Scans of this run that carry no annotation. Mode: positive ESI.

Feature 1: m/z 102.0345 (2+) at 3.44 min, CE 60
```text
56.050|27;
56.966|999;
58.066|291;
58.505|48;
60.045|80;
61.041|205;
67.511|226;
74.061|52;
74.097|51;
76.516|227;
79.019|209;
85.521|30;
88.024|164
```

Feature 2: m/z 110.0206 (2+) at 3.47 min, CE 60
```text
55.935|31;
72.938|233;
78.000|35;
87.005|999;
90.948|105;
96.010|270;
97.010|28;
98.513|58;
113.964|828;
131.974|333
```

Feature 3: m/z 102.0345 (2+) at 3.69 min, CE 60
```text
56.050|49;
56.966|999;
58.066|383;
58.506|52;
60.045|128;
61.041|324;
61.049|45;
67.511|218;
74.061|47;
74.097|56;
76.516|198;
79.019|173;
85.521|37;
88.024|179;
97.029|24
```

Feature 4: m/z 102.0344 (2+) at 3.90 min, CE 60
```text
56.050|20;
56.966|999;
58.066|477;
60.045|241;
61.041|360;
67.511|182;
74.061|53;
74.097|76;
76.516|181;
79.019|119;
88.024|212
```

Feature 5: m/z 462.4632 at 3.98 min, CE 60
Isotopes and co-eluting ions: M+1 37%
```text
57.071|39;
116.144|125;
200.238|999
```

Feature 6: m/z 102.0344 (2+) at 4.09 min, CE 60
```text
56.050|56;
56.966|999;
58.066|456;
58.505|25;
60.045|327;
61.041|587;
61.049|78;
67.511|266;
74.061|72;
74.097|76;
76.516|234;
79.019|211;
85.029|22;
85.521|48;
88.024|207;
92.304|22
```

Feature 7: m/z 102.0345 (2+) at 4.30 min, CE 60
```text
56.050|23;
56.966|999;
58.066|393;
58.506|50;
60.045|374;
61.041|572;
61.049|102;
67.511|239;
74.061|77;
74.097|60;
76.516|208;
79.019|130;
88.024|176;
92.303|20
```

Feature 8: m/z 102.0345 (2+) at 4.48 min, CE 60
```text
56.050|56;
56.966|999;
58.066|558;
58.506|23;
60.045|379;
61.041|632;
61.049|122;
67.511|234;
74.061|88;
74.097|85;
76.516|264;
79.019|147;
84.082|21;
85.029|22;
85.521|24;
88.024|188
```

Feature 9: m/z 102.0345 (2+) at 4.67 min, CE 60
```text
56.050|63;
56.966|999;
57.071|41;
58.066|505;
58.505|21;
60.045|347;
61.041|575;
61.049|93;
67.511|238;
74.061|93;
74.097|83;
76.516|261;
79.019|150;
84.081|23;
85.029|40;
88.024|213;
92.305|22
```

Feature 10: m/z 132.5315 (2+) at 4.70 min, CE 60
```text
57.936|26;
59.931|85;
72.938|23;
77.495|21;
79.997|28;
86.942|35;
88.005|136;
88.507|63;
89.003|999;
89.504|69;
90.001|60;
91.055|38;
97.010|157;
97.512|83;
98.008|945;
98.509|46;
99.006|68;
99.513|27;
100.014|32;
100.511|253;
100.958|21;
101.011|26;
104.952|35;
105.070|78;
107.013|94;
109.516|96;
112.018|50;
115.964|135;
116.972|37;
117.960|765;
118.968|278;
119.958|54;
135.970|247;
137.968|21;
140.976|47;
158.986|28
```

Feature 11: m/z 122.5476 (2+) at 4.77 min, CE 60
```text
56.966|999;
58.506|51;
67.511|247;
70.013|57;
76.516|216;
79.019|560;
79.055|52;
79.521|25;
81.071|31;
85.521|24;
88.024|561;
88.526|25;
90.527|82;
95.050|75;
97.029|47;
99.532|50;
105.034|26;
105.070|39;
107.074|64
```

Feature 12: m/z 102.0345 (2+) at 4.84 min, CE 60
```text
56.051|21;
56.966|999;
58.066|591;
60.045|346;
61.041|549;
61.049|84;
67.511|216;
74.061|66;
74.097|112;
76.516|261;
79.019|166;
85.029|26;
88.024|218;
97.029|20
```

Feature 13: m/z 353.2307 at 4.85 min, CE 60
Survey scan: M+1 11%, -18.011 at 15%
```text
55.055|263;
59.050|132;
67.055|320;
79.055|300;
91.055|246;
105.070|189;
117.071|188;
129.070|175;
248.997|151;
353.230|999
```

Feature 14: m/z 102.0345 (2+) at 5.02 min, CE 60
```text
56.050|52;
56.966|999;
57.071|31;
58.066|541;
60.045|423;
61.040|597;
61.049|142;
67.511|199;
74.061|104;
74.097|90;
76.516|249;
79.019|171;
85.029|23;
85.521|21;
88.024|213;
92.305|23;
99.532|22
```

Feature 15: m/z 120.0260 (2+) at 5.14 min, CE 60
```text
57.947|200;
65.039|949;
69.694|248;
77.584|193;
79.055|810;
83.165|212;
91.055|810;
92.050|461;
92.058|230;
92.304|302;
93.071|999;
95.050|423;
103.055|234;
107.916|192;
129.665|228;
151.202|209;
161.705|215;
237.094|223
```

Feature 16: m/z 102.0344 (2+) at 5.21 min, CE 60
```text
56.050|58;
56.966|999;
57.071|24;
58.066|631;
58.506|38;
60.045|394;
61.041|550;
61.049|106;
67.511|217;
74.061|82;
74.097|109;
76.516|214;
79.019|199;
85.521|21;
88.024|172
```

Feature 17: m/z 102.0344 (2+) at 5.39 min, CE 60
```text
56.050|51;
56.966|999;
57.071|24;
58.066|698;
58.506|47;
60.045|418;
61.041|667;
61.049|110;
67.511|288;
72.082|22;
74.061|74;
74.097|105;
76.516|251;
79.019|191;
88.024|218;
90.526|24;
92.306|57
```

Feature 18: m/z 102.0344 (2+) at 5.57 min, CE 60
```text
56.051|61;
56.966|999;
57.071|24;
58.066|828;
58.506|24;
60.045|507;
61.041|796;
61.049|150;
67.511|251;
72.082|41;
74.061|81;
74.097|162;
76.516|219;
79.019|198;
88.024|233
```

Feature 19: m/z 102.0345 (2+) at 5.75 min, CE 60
```text
56.050|60;
56.966|999;
57.071|28;
58.066|805;
58.505|32;
60.045|501;
61.041|593;
61.049|157;
67.511|235;
74.061|76;
74.097|137;
76.516|154;
79.019|181;
84.081|24;
88.024|245
```

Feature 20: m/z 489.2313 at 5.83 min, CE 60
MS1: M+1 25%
```text
55.055|172;
67.055|118;
81.071|174;
83.050|159;
91.055|194;
157.001|160;
443.229|167;
489.229|999
```

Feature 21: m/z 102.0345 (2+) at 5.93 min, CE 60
```text
56.050|83;
56.966|999;
58.066|916;
58.505|28;
60.045|513;
61.041|662;
61.049|163;
67.511|259;
72.082|25;
74.061|107;
74.097|170;
76.516|200;
79.019|157;
84.082|27;
88.024|198
```

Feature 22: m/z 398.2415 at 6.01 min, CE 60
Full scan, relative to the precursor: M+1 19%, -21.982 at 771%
```text
85.029|16;
398.242|999
```

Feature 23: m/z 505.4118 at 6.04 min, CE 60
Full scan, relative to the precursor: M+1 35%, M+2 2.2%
```text
57.071|49;
130.159|999
```

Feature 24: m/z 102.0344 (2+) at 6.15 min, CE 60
```text
56.050|55;
56.966|988;
58.066|999;
58.506|31;
60.045|562;
61.041|715;
61.049|209;
67.511|222;
72.082|26;
74.061|97;
74.097|185;
76.516|218;
79.019|167;
84.082|23;
85.029|22;
88.024|170
```

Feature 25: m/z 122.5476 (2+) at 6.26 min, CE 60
```text
56.966|999;
58.505|58;
67.511|244;
70.013|50;
76.516|209;
79.019|489;
79.055|40;
85.521|28;
88.024|594;
88.526|30;
90.527|65;
95.050|54;
97.029|44;
99.532|84;
105.034|25;
105.070|37;
107.074|70
```

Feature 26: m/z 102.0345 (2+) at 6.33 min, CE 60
```text
56.050|72;
56.966|971;
58.066|999;
58.506|61;
60.045|544;
61.041|614;
61.049|154;
67.511|273;
72.082|64;
74.061|84;
74.097|200;
76.516|246;
79.019|121;
85.521|26;
88.024|226;
92.306|45;
99.532|24
```

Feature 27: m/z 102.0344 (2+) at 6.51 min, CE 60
```text
56.050|27;
56.966|908;
58.066|999;
58.506|36;
60.045|580;
61.041|557;
61.049|155;
67.511|188;
70.013|23;
72.082|37;
74.061|96;
74.097|219;
76.516|231;
79.019|237;
84.082|37;
88.024|168
```

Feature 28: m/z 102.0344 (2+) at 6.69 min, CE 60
```text
56.050|38;
56.966|872;
57.071|30;
58.066|999;
58.506|24;
60.045|530;
61.041|651;
61.049|169;
67.511|168;
72.082|45;
74.061|87;
74.097|211;
76.516|175;
79.019|137;
84.082|28;
85.521|21;
88.024|217;
92.302|22;
94.973|21;
137.736|22
```

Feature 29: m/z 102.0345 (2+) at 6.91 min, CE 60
```text
56.050|65;
56.966|915;
57.071|27;
58.066|999;
58.505|27;
60.045|481;
61.041|704;
61.049|166;
67.511|199;
72.082|22;
74.061|96;
74.097|205;
76.516|191;
79.019|180;
84.082|55;
88.024|195;
92.304|66
```

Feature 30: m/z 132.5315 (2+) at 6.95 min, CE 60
```text
57.936|23;
59.931|89;
79.997|30;
86.942|21;
88.005|159;
88.503|33;
88.507|43;
89.003|999;
89.504|74;
90.001|76;
91.055|40;
91.505|22;
97.010|133;
97.512|75;
98.008|951;
98.509|72;
99.006|68;
99.513|45;
100.015|37;
100.511|389;
100.957|23;
101.012|31;
104.952|27;
105.070|38;
107.013|88;
109.516|102;
112.018|61;
115.965|160;
116.972|40;
117.960|773;
118.968|241;
119.958|52;
135.970|243;
140.975|45;
158.987|36
```

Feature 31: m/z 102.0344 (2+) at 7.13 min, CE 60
```text
56.050|69;
56.966|671;
57.071|21;
58.066|999;
59.061|24;
60.045|479;
61.041|607;
61.049|164;
67.511|163;
72.081|21;
74.061|83;
74.097|149;
76.516|82;
79.019|189;
84.082|38;
88.024|139;
92.304|32;
99.532|22;
154.799|20
```

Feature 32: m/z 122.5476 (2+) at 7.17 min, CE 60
```text
56.966|999;
58.505|67;
67.511|269;
70.013|57;
76.516|217;
79.019|544;
79.055|44;
79.520|24;
85.521|24;
88.024|546;
90.527|89;
95.050|51;
97.029|41;
99.532|81;
105.034|23;
105.070|42;
107.074|90
```

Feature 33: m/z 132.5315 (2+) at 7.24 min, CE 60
```text
57.936|29;
59.931|101;
77.495|23;
79.997|32;
86.942|29;
88.005|133;
88.503|26;
88.507|67;
89.003|999;
89.503|74;
90.001|78;
91.055|34;
97.010|142;
97.512|81;
98.008|921;
98.509|62;
99.006|55;
99.513|54;
100.015|42;
100.511|362;
100.958|23;
101.012|40;
101.509|27;
104.952|29;
105.071|33;
107.013|100;
109.516|116;
112.018|47;
115.965|154;
116.972|45;
117.960|808;
118.968|265;
119.958|62;
135.970|248;
140.976|53;
158.987|39
```

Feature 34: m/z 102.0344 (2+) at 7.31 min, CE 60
```text
56.050|53;
56.966|534;
58.066|999;
60.045|406;
61.041|523;
61.049|130;
67.511|126;
72.082|22;
74.061|82;
74.097|171;
76.516|92;
79.019|105;
87.069|21;
88.024|90
```

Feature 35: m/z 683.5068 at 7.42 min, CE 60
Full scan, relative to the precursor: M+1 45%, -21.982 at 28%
```text
347.830|172;
350.703|165;
636.775|175;
683.506|999
```

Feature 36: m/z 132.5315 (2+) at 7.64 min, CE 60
```text
59.931|90;
76.934|22;
79.997|49;
88.005|139;
88.503|41;
88.507|49;
89.003|999;
89.504|58;
90.001|77;
91.055|24;
97.010|152;
97.512|77;
98.008|913;
98.509|56;
99.006|61;
99.513|53;
100.015|41;
100.511|390;
100.957|22;
101.012|34;
101.509|27;
104.952|25;
105.070|21;
107.013|81;
109.516|138;
112.018|46;
115.965|142;
116.972|34;
117.960|754;
118.968|274;
119.957|47;
120.965|22;
135.970|250;
140.976|57;
158.986|35
```

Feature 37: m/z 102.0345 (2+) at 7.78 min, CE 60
```text
56.050|45;
56.966|366;
58.066|999;
60.045|455;
61.041|407;
61.049|151;
67.511|86;
72.082|45;
74.061|68;
74.097|196;
76.516|84;
79.019|95;
84.082|21;
88.024|59
```

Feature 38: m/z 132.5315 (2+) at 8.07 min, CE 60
```text
59.931|82;
79.997|40;
86.942|20;
88.005|143;
88.504|40;
88.507|52;
89.003|999;
89.504|71;
90.001|58;
91.055|28;
91.505|20;
97.010|146;
97.512|86;
98.008|974;
98.509|75;
99.006|48;
99.513|38;
100.014|32;
100.511|387;
101.012|44;
101.509|22;
104.952|21;
105.071|26;
107.013|95;
109.516|124;
112.018|56;
115.965|140;
116.972|35;
117.960|694;
118.968|221;
119.957|47;
135.970|244;
140.976|53;
158.986|38
```

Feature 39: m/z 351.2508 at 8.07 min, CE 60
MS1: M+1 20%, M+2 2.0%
```text
72.064|18;
264.066|22;
304.821|23;
334.204|21;
351.250|999
```

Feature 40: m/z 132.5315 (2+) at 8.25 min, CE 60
```text
57.936|21;
59.931|82;
79.997|26;
86.942|23;
88.005|146;
88.504|33;
88.507|49;
89.003|999;
89.504|67;
90.001|63;
91.055|26;
97.010|141;
97.512|54;
98.008|896;
98.509|66;
99.006|52;
99.513|43;
100.015|33;
100.511|355;
100.957|23;
101.012|41;
101.509|23;
104.952|25;
107.013|76;
109.516|123;
112.018|50;
115.965|125;
116.972|41;
117.960|736;
118.968|238;
119.958|53;
135.970|247;
140.976|47;
158.987|41
```

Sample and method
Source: Rattus norvegicus
Mass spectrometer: Thermo Q Exactive Orbitrap
Treatment: normal saline (control)
Material: feces
Health: healthy control
This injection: sample source: normal saline; concentration: 0.90%
Study: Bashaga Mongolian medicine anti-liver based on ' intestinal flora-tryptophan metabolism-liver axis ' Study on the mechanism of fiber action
